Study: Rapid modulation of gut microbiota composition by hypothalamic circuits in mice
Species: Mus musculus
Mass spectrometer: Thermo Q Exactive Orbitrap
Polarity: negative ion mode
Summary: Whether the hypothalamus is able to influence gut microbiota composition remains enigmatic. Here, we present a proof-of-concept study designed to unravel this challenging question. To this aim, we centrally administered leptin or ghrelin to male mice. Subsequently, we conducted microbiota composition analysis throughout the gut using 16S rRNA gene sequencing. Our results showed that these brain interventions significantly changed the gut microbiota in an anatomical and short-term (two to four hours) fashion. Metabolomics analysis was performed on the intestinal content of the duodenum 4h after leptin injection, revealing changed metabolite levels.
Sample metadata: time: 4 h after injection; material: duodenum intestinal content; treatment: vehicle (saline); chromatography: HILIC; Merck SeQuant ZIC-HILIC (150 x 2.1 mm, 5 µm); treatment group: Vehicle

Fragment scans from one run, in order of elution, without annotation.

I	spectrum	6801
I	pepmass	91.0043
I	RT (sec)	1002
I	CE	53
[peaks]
59.7372=798 | 70.5138=829 |
79.4545=877 | 80.5141=999
$$$$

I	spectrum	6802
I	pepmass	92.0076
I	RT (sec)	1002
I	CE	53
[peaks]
54.0400=967 | 65.0584=999
$$$$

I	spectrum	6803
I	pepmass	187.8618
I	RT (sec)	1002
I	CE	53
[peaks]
61.9883=999 | 68.9173=116 |
70.0736=96 | 81.0310=97 |
91.9908=92 | 99.8905=95 |
141.8696=509 | 159.8812=287
$$$$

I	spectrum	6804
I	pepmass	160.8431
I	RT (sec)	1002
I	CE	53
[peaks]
51.1586=201 | 52.2524=191 |
57.6613=224 | 64.3262=233 |
68.4450=198 | 69.3046=213 |
77.0133=226 | 78.8683=222 |
91.9910=437 | 140.3482=235 |
160.8440=999
$$$$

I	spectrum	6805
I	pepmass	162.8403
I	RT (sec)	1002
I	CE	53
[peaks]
61.9883=470 | 91.9906=484 |
97.9172=200 | 162.8405=999
$$$$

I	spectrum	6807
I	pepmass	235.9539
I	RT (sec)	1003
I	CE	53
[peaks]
53.0296=42 | 61.9883=999 |
70.0287=47 | 91.9915=91 |
101.1402=58
$$$$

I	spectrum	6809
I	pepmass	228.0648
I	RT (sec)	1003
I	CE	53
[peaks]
51.4777=217 | 78.9594=999 |
89.2640=227 | 90.4483=234 |
125.4075=253
$$$$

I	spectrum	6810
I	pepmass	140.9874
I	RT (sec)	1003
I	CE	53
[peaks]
51.6949=758 | 58.9568=811 |
68.2135=895 | 129.5150=999 |
133.5955=846
$$$$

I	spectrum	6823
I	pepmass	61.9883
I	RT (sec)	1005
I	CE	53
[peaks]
61.9883=999
$$$$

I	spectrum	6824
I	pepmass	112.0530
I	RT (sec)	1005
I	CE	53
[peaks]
63.9242=14 | 80.5102=13 |
91.9927=18 | 92.1756=14 |
106.8047=16 | 112.0531=999
$$$$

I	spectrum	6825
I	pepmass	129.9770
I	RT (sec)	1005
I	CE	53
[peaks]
57.8973=49 | 61.9883=999 |
72.0438=45 | 88.0409=106 |
100.9669=50
$$$$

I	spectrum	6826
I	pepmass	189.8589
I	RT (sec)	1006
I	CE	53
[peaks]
61.9883=999 | 63.9924=104 |
70.9149=95 | 143.8661=584 |
161.8772=485
$$$$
